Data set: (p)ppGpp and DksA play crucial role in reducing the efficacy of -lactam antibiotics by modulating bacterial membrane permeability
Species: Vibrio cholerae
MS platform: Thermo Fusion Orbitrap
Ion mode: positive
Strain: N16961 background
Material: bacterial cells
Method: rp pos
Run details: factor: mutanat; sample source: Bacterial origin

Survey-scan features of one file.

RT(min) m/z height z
13.31 279.272 3.6e3 -
13.31 144.102 3.3e3 -
13.34 162.991 2.5e4 -
13.34 185.154 1.9e4 -
13.34 151.075 6.6e3 -
13.34 243.196 5.4e3 -
13.34 95.061 4.8e3 -
13.34 178.964 4.3e3 -
13.34 136.076 3.3e3 -
13.37 302.145 3.9e3 -
13.37 191.179 3.1e3 -
13.40 479.143 6.0e3 -
13.43 167.107 1.1e4 -
13.43 239.149 3.2e3 -
13.46 112.076 3.9e3 -
13.46 104.079 3.7e3 -
13.46 286.932 2.8e3 -
13.49 537.099 4.2e3 -
13.49 131.107 4.0e3 -
13.49 158.003 3.6e3 -
13.49 617.198 3.2e3 -
13.52 119.070 4.4e3 -
13.52 175.111 4.0e3 -
13.52 215.201 3.3e3 -
13.52 231.011 3.2e3 -
13.52 81.045 3.0e3 -
13.55 104.071 4.5e3 -
13.55 274.939 4.3e3 -
13.55 431.086 3.9e3 -
13.55 377.263 3.3e3 -
13.55 142.167 3.1e3 -
13.61 226.159 5.6e3 -
13.61 177.007 3.8e3 -
13.61 175.111 3.4e3 -
13.61 353.266 3.2e3 -
13.64 148.976 2.4e4 -
13.64 115.039 6.5e3 -
13.64 223.097 4.0e3 -
13.64 110.060 3.1e3 -
13.66 187.097 4.1e3 -
13.66 126.100 2.8e3 -
13.66 103.039 2.7e3 -
13.69 255.196 4.9e3 -
13.69 173.080 3.7e3 -
13.72 140.032 4.2e3 -
13.72 166.985 4.0e3 -
13.72 107.049 3.8e3 -
13.72 179.106 3.7e3 -
13.72 143.082 3.6e3 -
13.72 251.237 3.4e3 -
13.72 178.964 3.2e3 -
13.72 70.065 2.9e3 -
13.75 245.949 3.6e3 -
13.75 102.009 3.2e3 -
13.78 177.127 3.1e3 -
13.81 137.060 4.6e3 -
13.81 392.288 3.8e3 -
13.81 175.097 2.7e3 -
13.87 165.091 2.7e4 -
